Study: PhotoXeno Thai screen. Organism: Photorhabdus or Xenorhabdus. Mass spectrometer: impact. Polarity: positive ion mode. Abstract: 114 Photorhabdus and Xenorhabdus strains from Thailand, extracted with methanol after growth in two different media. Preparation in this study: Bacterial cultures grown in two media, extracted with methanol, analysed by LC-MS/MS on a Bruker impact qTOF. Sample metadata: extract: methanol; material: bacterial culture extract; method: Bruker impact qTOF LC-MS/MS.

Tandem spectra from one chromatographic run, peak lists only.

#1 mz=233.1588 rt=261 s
95.059/5.0; 98.058/9.6; 110.071/5.7; 112.086/27.5; 114.099/6.3; 115.053/9.1; 115.085/14.2; 117.036/5.3; 126.103/12.1; 129.102/29.9; 130.064/18.7; 130.097/5.1; 132.080/42.6; 136.075/5.3; 140.142/4.8; 142.066/8.4; 144.080/12.5; 146.059/16.0; 154.095/4.7; 158.085/19.0; 159.092/100.0; 160.094/11.4; 169.077/5.9; 169.133/5.3; 170.062/9.4; 170.142/4.8; 185.107/7.2; 187.088/8.7; 188.070/14.9; 188.151/22.2; 211.158/9.4; 218.153/4.6; 221.160/6.3; 226.149/4.7; 228.180/7.7; 233.159/36.7

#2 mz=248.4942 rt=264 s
95.059/6.5; 97.075/8.2; 99.090/4.9; 112.086/35.2; 114.101/7.9; 115.053/5.4; 115.086/33.1; 118.064/13.3; 126.102/58.3; 130.064/96.8; 130.097/6.2; 131.068/10.5; 132.080/24.2; 140.081/5.3; 142.064/12.0; 144.080/11.9; 146.059/36.2; 154.097/5.4; 158.084/4.2; 159.092/67.4; 160.095/7.6; 170.060/40.4; 171.063/4.7; 183.149/8.0; 188.071/100.0; 188.151/4.0; 189.074/11.9; 205.097/8.4; 208.144/6.2; 214.152/25.4; 225.171/21.2; 233.159/53.4; 233.828/5.6; 239.150/11.8; 242.198/23.0

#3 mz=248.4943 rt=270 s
95.059/5.7; 97.074/7.1; 112.086/33.3; 114.101/7.0; 115.053/4.0; 115.085/27.1; 118.064/12.7; 126.102/49.4; 130.064/98.0; 130.097/6.4; 131.068/11.8; 132.080/21.1; 140.081/5.6; 142.065/11.5; 144.080/12.9; 146.059/31.9; 147.063/4.6; 154.097/4.8; 157.107/4.8; 158.084/4.4; 159.092/64.9; 160.095/5.9; 170.060/41.7; 171.063/4.9; 183.149/6.8; 185.103/4.2; 188.071/100.0; 189.074/11.4; 205.097/8.2; 208.144/5.5; 214.151/27.9; 225.171/19.8; 233.159/70.5; 233.828/5.8; 239.150/10.4; 242.197/19.5

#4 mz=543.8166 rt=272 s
116.070/5.8; 183.150/8.4; 187.108/30.9; 197.128/6.7; 200.139/15.0; 203.103/33.5; 211.145/11.6; 215.139/7.3; 217.118/4.9; 227.139/14.1; 228.134/32.4; 229.153/6.2; 244.130/7.6; 261.159/7.1; 286.177/8.1; 286.206/8.9; 288.154/11.1; 298.175/16.8; 314.169/5.3; 341.218/22.0; 342.222/5.1; 372.238/17.4; 372.739/7.7; 379.245/100.0; 379.747/45.6; 380.249/11.9; 427.252/6.2; 447.223/5.1; 513.309/22.0; 513.813/11.6; 535.304/91.1; 535.806/37.4; 536.307/12.6; 540.307/8.5; 541.306/8.6; 543.817/18.8

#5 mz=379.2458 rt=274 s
112.086/2.1; 115.085/1.7; 126.102/4.3; 130.064/1.0; 140.081/1.1; 146.059/0.7; 159.092/6.1; 188.071/8.3; 189.074/0.9; 205.097/3.3; 221.158/1.1; 222.160/0.9; 225.170/0.9; 230.165/3.8; 239.187/2.0; 253.166/1.7; 256.213/2.3; 263.203/1.4; 277.693/1.1; 283.224/1.0; 284.208/1.9; 286.206/32.8; 286.707/9.5; 287.208/1.7; 288.203/1.1; 301.235/1.6; 318.181/0.8; 348.223/0.7; 349.721/2.0; 350.223/0.8; 358.235/0.7; 362.219/1.2; 370.732/1.8; 379.245/100.0

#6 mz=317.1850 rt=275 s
95.058/5.2; 102.054/3.1; 106.050/3.6; 112.086/10.3; 114.090/7.8; 115.085/7.6; 120.079/7.4; 126.102/13.6; 129.102/5.6; 130.050/4.3; 130.064/4.5; 141.103/3.6; 142.086/6.6; 144.043/4.1; 146.059/7.3; 148.060/3.2; 155.081/5.3; 159.090/4.2; 181.096/3.8; 183.149/9.6; 188.070/48.5; 205.096/20.0; 211.143/4.0; 212.103/6.1; 225.171/3.4; 234.181/3.5; 239.187/7.0; 253.167/6.4; 254.167/3.7; 256.214/5.3; 263.202/4.7; 284.210/7.3; 285.709/4.8; 286.207/6.8; 314.717/100.0; 315.218/28.3

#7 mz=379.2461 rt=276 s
112.086/2.2; 115.085/1.5; 126.102/3.8; 130.064/0.9; 140.081/1.1; 146.060/0.7; 159.092/5.8; 188.071/7.7; 189.074/0.9; 205.097/3.1; 221.158/1.1; 222.160/0.8; 225.170/0.9; 230.165/3.3; 239.187/1.9; 253.166/1.6; 256.213/2.1; 263.203/1.4; 277.693/1.1; 283.224/1.0; 284.208/1.8; 286.206/31.1; 286.707/9.3; 287.208/1.5; 288.203/1.0; 301.234/1.7; 318.181/0.7; 348.223/0.7; 349.722/2.1; 350.223/0.8; 358.235/0.6; 362.219/1.3; 370.732/1.7; 371.234/0.6; 379.246/100.0

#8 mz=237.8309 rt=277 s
97.075/4.0; 98.059/6.7; 105.069/8.6; 112.086/31.9; 113.089/3.2; 115.053/4.3; 115.087/9.7; 118.064/6.0; 122.096/4.9; 126.102/15.2; 130.064/31.5; 131.069/6.0; 132.080/28.1; 138.127/6.6; 140.081/5.8; 142.064/9.9; 144.080/11.4; 146.059/30.1; 157.108/36.7; 158.083/14.3; 159.092/100.0; 160.095/10.1; 170.061/17.2; 174.134/14.5; 183.150/9.2; 185.119/4.2; 187.087/3.4; 188.071/52.7; 188.151/8.8; 189.074/8.1; 205.097/4.3; 215.142/4.5; 218.148/4.7; 221.161/5.6; 225.171/13.9; 237.831/22.3

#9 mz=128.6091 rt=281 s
95.047/43.9; 97.073/11.4; 98.061/9.8; 102.044/13.8; 103.052/100.0; 104.058/18.7; 105.045/21.1; 111.092/17.1; 115.053/18.7; 116.057/8.9; 117.056/21.1; 126.101/17.9

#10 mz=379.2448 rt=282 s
112.086/1.5; 115.086/1.2; 126.102/3.1; 130.065/0.8; 140.081/1.0; 146.059/0.6; 159.092/4.9; 160.094/0.6; 188.071/6.6; 189.074/0.7; 205.097/2.6; 221.158/1.1; 222.160/0.7; 225.170/0.6; 230.165/3.2; 239.187/1.4; 253.166/1.3; 256.213/1.7; 263.203/1.2; 277.693/1.1; 283.224/0.8; 284.209/1.4; 286.206/29.0; 286.707/8.3; 287.208/1.3; 288.203/0.8; 301.234/1.4; 318.181/0.6; 348.223/0.7; 349.721/2.0; 350.223/0.7; 358.234/0.6; 362.219/1.3; 370.732/1.5; 379.245/100.0

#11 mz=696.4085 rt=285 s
229.155/5.1; 286.206/3.5; 314.172/9.8; 379.245/100.0; 379.747/43.1; 380.249/9.4; 553.334/10.6; 554.336/3.8; 635.339/5.0; 696.411/11.1

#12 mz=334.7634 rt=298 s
100.074/4.9; 114.090/100.0; 115.094/6.3; 131.128/5.3; 142.086/86.9; 143.089/7.1; 185.165/43.1; 186.168/4.3; 188.176/2.7; 196.134/2.3; 213.161/52.2; 214.164/6.1; 227.176/2.4; 230.197/17.6; 326.245/44.9; 327.248/8.1; 334.763/15.6

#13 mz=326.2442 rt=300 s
98.058/6.3; 102.054/2.3; 113.106/2.7; 114.090/4.8; 116.070/100.0; 117.072/5.5; 120.064/4.1; 120.080/3.5; 126.054/3.1; 141.102/5.5; 155.116/2.9; 167.119/2.2; 183.113/2.9; 183.149/3.7; 185.165/32.2; 186.167/3.4; 195.114/2.6; 200.138/4.1; 201.123/2.4; 213.160/5.3; 229.154/11.9

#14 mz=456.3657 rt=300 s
98.059/15.2; 116.070/2.6; 120.080/3.0; 126.054/17.1; 141.138/3.8; 166.087/2.5; 167.117/2.6; 169.133/63.5; 170.137/4.6; 195.112/5.9; 197.128/57.0; 198.131/5.8; 229.154/3.4; 263.139/100.0; 264.142/10.8; 360.192/96.7; 361.195/16.4

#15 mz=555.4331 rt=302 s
98.059/2.3; 126.054/4.5; 155.117/3.4; 183.113/3.5; 195.113/2.8; 200.139/21.6; 201.142/2.8; 215.139/3.0; 228.134/7.0; 229.154/60.2; 230.158/6.4; 325.187/3.8; 326.207/100.0; 327.210/19.6; 328.213/2.3

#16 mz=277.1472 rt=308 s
96.079/22.2; 98.023/20.4; 105.069/15.9; 106.064/12.4; 110.022/25.7; 110.070/12.5; 115.051/15.6; 118.064/13.0; 120.081/18.7; 130.063/11.3; 132.074/17.8; 134.060/19.6; 135.025/20.3; 141.102/26.6; 144.081/13.8; 146.059/79.2; 149.099/14.7; 155.118/16.4; 160.076/23.5; 161.072/17.0; 162.055/14.7; 166.087/30.9; 170.059/12.2; 173.071/34.5; 183.113/27.3; 187.086/28.6; 191.084/14.3; 192.093/33.3; 194.118/17.1; 200.107/13.5; 200.139/100.0; 220.087/37.3; 229.134/61.0; 229.154/17.1; 230.138/11.9; 275.139/60.3

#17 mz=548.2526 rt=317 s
126.054/3.0; 127.086/2.2; 155.081/3.7; 155.117/2.7; 183.112/2.2; 195.113/2.9; 200.139/17.6; 228.134/5.4; 229.155/44.7; 247.111/7.8; 325.187/3.2; 326.207/100.0

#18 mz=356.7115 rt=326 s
112.085/7.3; 115.085/3.3; 116.070/7.5; 120.080/9.1; 140.082/2.3; 141.102/11.6; 152.082/4.4; 153.102/10.0; 155.082/2.2; 155.105/42.7; 158.099/2.7; 160.022/4.1; 169.103/15.9; 180.077/7.6; 181.097/8.0; 183.124/15.9; 183.149/7.8; 195.123/4.0; 197.102/6.0; 198.123/2.8; 212.150/5.2; 217.134/9.9; 223.119/11.6; 229.155/100.0; 230.158/10.5; 239.028/6.9; 240.145/40.3; 241.042/3.1; 241.148/6.1; 291.164/3.4; 292.177/3.1; 300.170/5.1; 320.171/5.1; 337.199/8.3; 338.200/2.7; 342.055/8.9

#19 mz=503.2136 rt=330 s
130.064/9.1; 146.060/3.1; 148.060/2.0; 156.080/2.5; 159.092/2.5; 183.092/13.0; 184.076/49.8; 185.079/6.3; 188.071/6.9; 199.108/2.9; 229.097/100.0; 230.100/13.2; 255.149/2.2; 257.092/4.2; 283.144/4.3; 328.165/3.3; 503.215/5.2

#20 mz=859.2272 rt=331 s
97.027/2.5; 136.061/77.5; 137.063/3.9; 348.070/100.0; 349.073/10.9; 410.026/4.3; 540.035/7.8; 647.225/2.3; 859.229/4.3

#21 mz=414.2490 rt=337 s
102.054/2.7; 112.085/3.5; 116.070/25.5; 120.079/14.2; 121.082/3.1; 126.101/3.4; 129.101/3.3; 134.070/3.3; 147.112/6.8; 149.023/5.4; 159.092/9.5; 170.059/5.2; 188.071/6.4; 205.100/3.2; 215.140/2.8; 225.153/2.7; 229.155/11.4; 243.174/3.2; 244.130/3.4; 247.156/3.4; 263.139/8.6; 264.145/2.6; 267.141/3.2; 275.152/3.0; 299.214/23.7; 299.714/6.6; 300.218/3.4; 362.729/4.8; 379.246/5.6; 379.751/3.0; 383.741/3.0; 392.253/100.0; 392.755/58.4; 393.255/14.3; 393.280/3.2; 414.248/18.9

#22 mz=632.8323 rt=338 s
116.070/7.1; 147.076/10.1; 155.081/3.9; 183.148/5.0; 211.145/3.5; 217.133/9.0; 218.138/2.9; 227.102/4.2; 229.155/29.9; 230.115/2.8; 230.158/2.8; 244.130/100.0; 245.131/16.3; 252.133/2.7; 256.127/5.5; 263.139/11.3; 312.191/4.0; 326.208/11.0; 337.222/6.8; 357.213/2.4; 360.192/55.9; 361.196/11.5; 365.218/11.4; 375.204/8.0; 399.202/3.1; 403.196/5.1; 404.199/3.4; 413.202/2.3; 473.273/2.4; 530.298/4.9; 609.340/15.4; 610.344/4.7; 629.364/5.1; 630.322/2.4; 630.363/3.6; 632.824/2.4

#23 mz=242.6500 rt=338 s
98.058/7.7; 98.095/3.8; 99.003/2.8; 101.069/3.0; 103.052/7.6; 104.071/2.6; 105.069/100.0; 105.996/2.6; 106.072/7.7; 116.071/2.9; 120.080/33.7; 121.085/3.6; 122.096/21.1; 123.100/2.9; 128.067/2.7; 131.048/3.5; 132.078/2.9; 139.043/3.8; 145.043/4.0; 154.073/10.1; 155.032/2.9; 155.073/4.4; 162.087/2.9; 165.091/3.1; 169.133/2.8; 172.114/2.8; 181.134/3.0; 194.117/4.2; 195.116/2.9; 196.096/3.9; 198.104/3.0; 217.136/5.2; 228.741/2.6; 239.126/3.2; 240.080/2.6; 240.143/2.9

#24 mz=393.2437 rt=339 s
100.074/17.3; 110.072/19.9; 116.069/79.9; 120.080/100.0; 128.069/22.9; 129.100/16.2; 130.064/15.5; 130.084/18.1; 132.101/35.1; 136.074/15.1; 145.075/34.0; 146.078/19.6; 148.060/25.8; 149.022/40.4; 156.076/18.1; 159.091/22.1; 166.086/16.8; 183.149/15.9; 187.090/18.3; 188.071/39.8; 202.086/16.1; 215.106/22.0; 217.097/30.6; 229.094/24.4; 229.156/51.3; 232.132/16.1; 233.164/53.9; 234.123/18.1; 279.171/18.4; 286.206/17.3; 300.202/21.0; 374.144/25.5; 379.243/34.3; 379.749/21.2; 383.210/16.6; 393.241/68.7

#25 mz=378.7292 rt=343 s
95.060/2.2; 100.074/4.2; 110.070/2.9; 112.087/1.4; 115.085/1.7; 116.069/5.2; 120.080/5.2; 130.064/2.0; 140.080/1.7; 144.078/1.7; 148.061/1.3; 156.079/1.1; 159.092/6.8; 170.092/3.1; 188.070/14.1; 195.148/1.6; 205.097/5.1; 206.146/1.6; 217.135/1.3; 220.142/6.2; 229.148/25.5; 230.160/1.4; 233.163/4.8; 245.129/1.6; 255.182/1.4; 256.167/2.7; 282.192/2.7; 283.179/1.5; 285.690/35.0; 286.194/14.8; 286.705/1.8; 300.204/4.5; 301.206/1.7; 332.107/1.2; 362.220/1.1; 378.730/100.0

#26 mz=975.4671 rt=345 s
116.069/5.4; 134.070/20.0; 206.091/9.0; 211.145/11.4; 229.155/6.4; 232.131/5.2; 247.154/14.6; 248.156/4.2; 250.144/28.0; 251.147/3.6; 266.150/5.8; 275.149/7.3; 326.207/37.3; 327.212/4.4; 346.188/5.3; 374.188/3.6; 407.181/7.0; 408.169/3.6; 425.191/100.0; 426.195/29.6; 439.288/4.9; 482.190/5.8; 485.289/6.5; 509.199/17.0; 510.203/4.0; 553.337/5.0; 600.349/11.4; 601.354/3.8; 622.276/12.2; 623.282/5.5; 650.278/22.5; 651.276/12.9; 653.358/4.0; 699.385/3.5; 860.411/9.1; 975.465/22.4

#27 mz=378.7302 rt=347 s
95.059/1.9; 100.075/1.9; 112.086/2.2; 115.086/2.3; 116.069/1.7; 120.080/2.1; 130.064/1.3; 140.081/1.1; 159.091/7.0; 170.092/2.4; 188.071/10.2; 195.148/2.0; 196.134/1.0; 199.132/1.4; 205.096/2.6; 220.142/7.0; 229.148/22.5; 233.163/3.7; 238.154/1.0; 255.181/1.4; 256.167/1.8; 274.037/7.2; 275.040/1.0; 276.035/1.7; 282.192/1.3; 283.176/1.2; 285.690/35.8; 286.191/9.7; 286.693/2.2; 300.202/4.0; 316.048/1.0; 348.712/0.9; 349.209/1.4; 359.053/2.2; 361.050/1.0; 378.730/100.0

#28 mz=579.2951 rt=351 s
116.070/5.4; 120.080/2.7; 141.102/2.7; 167.082/4.8; 169.098/4.0; 170.081/2.7; 183.149/5.0; 188.091/2.2; 212.103/6.0; 226.155/2.8; 229.154/100.0; 230.113/2.0; 230.158/10.1; 231.163/2.3; 254.150/3.1; 256.130/3.2; 263.139/2.4; 309.145/3.1; 326.207/35.4; 327.209/4.9; 343.197/2.1; 408.199/2.9; 440.251/8.1; 465.224/3.5; 491.239/2.8; 534.218/2.8; 556.295/2.3; 570.293/2.8; 570.782/15.3; 571.283/9.8; 571.790/3.1; 577.299/4.1; 579.294/10.5

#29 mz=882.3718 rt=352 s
229.154/2.2; 232.134/3.4; 250.144/16.5; 251.147/2.6; 407.181/7.7; 425.192/100.0; 426.195/20.5; 427.199/3.9

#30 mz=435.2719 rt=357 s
116.070/25.7; 120.079/3.4; 159.092/3.7; 166.073/2.5; 183.149/2.1; 188.069/5.9; 206.129/2.4; 229.154/4.3; 234.123/2.0; 247.155/2.8; 264.197/2.4; 320.238/17.0; 320.738/6.1; 383.753/3.4; 388.721/3.0; 392.267/2.2; 404.769/2.2; 413.277/100.0; 413.778/45.4; 414.279/10.7; 414.780/3.0; 435.272/5.9

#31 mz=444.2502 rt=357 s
116.070/12.6; 120.079/7.4; 142.085/5.7; 150.091/7.6; 159.092/7.1; 185.165/4.6; 188.071/7.5; 205.096/5.8; 213.160/5.7; 229.154/15.4; 232.134/5.8; 249.173/4.9; 250.146/5.4; 263.140/5.3; 305.213/26.1; 305.716/5.4; 326.207/5.0; 326.243/12.2; 329.213/7.6; 351.678/16.6; 360.191/6.4; 368.728/4.6; 379.242/4.4; 398.252/100.0; 398.755/45.6; 399.255/10.8; 418.218/6.9; 422.254/86.2; 422.756/41.2; 423.259/24.6; 423.759/13.1; 425.212/21.2; 425.714/7.6; 441.298/9.1; 442.289/8.8; 444.250/16.9

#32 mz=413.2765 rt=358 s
96.043/2.9; 98.059/4.3; 100.038/12.4; 114.054/4.4; 116.069/7.0; 124.038/3.1; 133.063/5.8; 142.049/16.4; 149.059/6.9; 159.044/6.9; 159.076/5.1; 160.060/14.9; 161.063/2.9; 162.056/3.4; 176.070/8.3; 190.086/3.2; 197.096/4.0; 215.107/18.5; 216.109/8.6; 232.133/73.2; 233.137/30.7; 234.121/5.4; 234.138/3.8; 250.143/100.0; 251.147/45.5; 252.149/8.3; 332.149/3.7; 374.160/21.7; 375.163/12.7; 376.165/3.1; 391.186/31.5; 392.187/24.6; 393.175/8.4; 409.197/84.0; 410.200/56.5; 411.203/16.3

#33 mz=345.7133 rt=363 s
116.069/27.7; 118.065/15.7; 120.079/31.2; 123.046/10.8; 128.070/9.9; 130.065/21.9; 132.102/14.4; 140.053/9.7; 166.084/11.8; 169.077/13.3; 173.083/9.4; 183.058/100.0; 183.092/20.5; 184.062/14.6; 184.077/10.4; 185.055/10.4; 188.118/17.5; 213.121/11.8; 215.082/53.7; 229.099/13.8; 232.132/9.9; 243.150/19.1; 253.120/10.4; 279.112/10.7; 289.105/16.5; 289.155/10.0; 292.147/9.5; 296.163/12.8; 301.157/10.2; 322.144/9.9; 325.124/39.0; 326.123/25.2; 342.147/54.2; 342.171/26.2; 343.151/18.8; 344.199/12.0

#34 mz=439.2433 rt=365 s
116.070/38.6; 120.079/13.0; 132.100/8.3; 159.090/8.5; 166.071/13.9; 166.084/11.3; 169.133/27.6; 171.112/12.3; 183.114/10.1; 183.149/10.9; 197.129/15.7; 199.108/17.1; 211.145/17.5; 229.154/60.6; 232.134/16.5; 250.144/15.8; 263.140/12.9; 271.134/9.0; 285.123/11.7; 308.176/13.0; 315.157/8.0; 326.208/22.8; 360.191/36.9; 379.245/11.5; 382.176/17.3; 388.720/67.3; 389.223/26.1; 398.254/8.1; 417.222/13.9; 417.728/15.4; 418.220/26.8; 418.722/17.8; 421.257/30.8; 421.753/14.4; 430.743/8.0; 439.246/100.0

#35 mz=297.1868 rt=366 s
95.087/7.6; 97.029/8.3; 107.048/9.6; 107.085/10.3; 109.062/12.8; 120.080/78.9; 126.055/9.0; 129.073/8.3; 129.101/8.0; 130.066/12.5; 131.048/7.7; 132.100/9.8; 133.064/7.6; 150.091/100.0; 151.075/8.6; 151.092/14.6; 156.082/8.9; 157.064/18.7; 157.989/8.0; 183.148/7.9; 200.098/10.5; 211.144/9.3; 216.070/8.0; 220.106/9.6; 227.102/9.7; 248.128/9.0; 252.098/10.8; 253.159/9.3; 257.249/14.3; 258.252/8.4; 262.125/10.0; 263.810/8.7; 271.172/9.4; 273.118/8.3; 280.149/12.0; 284.165/7.7

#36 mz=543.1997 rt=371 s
98.059/7.9; 110.070/7.1; 116.069/20.9; 120.080/9.4; 122.080/5.0; 126.054/17.4; 130.049/6.6; 130.066/4.4; 131.049/14.5; 136.074/4.5; 144.066/10.2; 148.059/6.4; 154.048/8.7; 157.097/4.6; 170.081/4.6; 173.092/5.1; 183.149/7.3; 195.111/5.1; 211.142/8.0; 213.122/7.0; 215.108/6.4; 215.139/10.6; 229.097/14.2; 229.155/100.0; 230.157/10.7; 232.131/5.5; 244.129/6.9; 245.130/4.8; 255.113/6.9; 273.123/9.0; 326.209/8.8; 327.209/4.9; 379.243/7.7; 406.266/14.2; 427.253/6.6; 543.197/4.7

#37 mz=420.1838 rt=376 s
100.038/8.2; 105.032/18.0; 116.070/20.7; 120.079/6.4; 122.095/6.5; 128.070/8.6; 131.048/8.4; 133.063/14.6; 149.023/100.0; 149.059/16.4; 150.026/7.5; 152.058/8.2; 159.044/27.7; 159.092/10.0; 176.070/11.7; 187.006/7.8; 188.070/18.7; 190.088/7.9; 197.097/7.6; 205.017/8.6; 215.107/50.5; 223.029/7.7; 229.086/13.9; 232.133/77.0; 233.118/18.0; 233.138/7.3; 250.144/75.2; 274.071/9.5; 305.214/16.4; 306.220/8.2; 390.154/9.8; 398.253/26.2; 399.262/10.9; 405.202/7.8; 407.181/13.6; 408.168/6.1

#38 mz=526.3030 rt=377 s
116.069/100.0; 120.080/42.3; 128.071/17.8; 144.080/21.5; 155.081/23.3; 170.083/16.2; 171.093/55.7; 181.096/27.5; 183.147/27.7; 187.007/38.3; 199.087/25.1; 205.018/26.1; 215.140/89.5; 217.120/15.8; 223.032/16.6; 227.116/17.6; 227.153/74.9; 228.157/15.4; 229.155/83.6; 272.160/16.6; 284.175/35.2; 302.153/17.8; 312.172/57.7; 313.175/16.2; 314.172/43.7; 348.975/16.2; 353.067/17.8; 371.080/26.7; 379.243/34.2; 390.159/20.4; 395.228/58.3; 396.227/26.1; 413.216/35.6; 415.228/15.6; 461.237/16.6; 526.302/63.4

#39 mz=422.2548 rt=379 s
116.070/10.6; 120.079/6.2; 123.006/6.4; 133.065/12.1; 134.072/8.0; 149.023/70.6; 149.060/17.9; 151.122/33.5; 158.045/14.4; 159.044/28.5; 175.040/7.6; 176.071/17.2; 177.056/7.0; 179.118/7.8; 188.070/7.0; 190.086/8.4; 207.112/29.2; 208.117/8.4; 215.106/49.5; 215.138/12.6; 216.110/7.8; 232.133/100.0; 233.118/20.0; 233.137/13.1; 250.144/86.0; 251.147/13.9; 274.073/7.4; 305.213/10.6; 347.159/6.5; 372.143/6.4; 390.155/12.6; 398.253/21.1; 398.756/12.8; 407.182/18.8; 408.171/8.7; 420.210/9.1

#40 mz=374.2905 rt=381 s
116.070/26.3; 120.081/12.7; 129.102/22.6; 159.090/7.2; 170.084/7.4; 176.127/14.7; 183.152/7.0; 185.164/7.2; 190.126/7.1; 213.160/8.8; 229.155/100.0; 230.158/12.7; 257.197/8.2; 263.139/12.0; 271.131/6.3; 279.194/5.8; 282.193/15.1; 286.204/8.6; 295.227/9.2; 298.207/5.9; 312.185/14.3; 341.234/6.6; 345.162/7.9; 364.289/10.3; 370.289/18.9; 370.710/6.3; 370.958/15.3; 372.154/7.7; 372.235/18.2; 372.740/11.7; 374.291/76.3
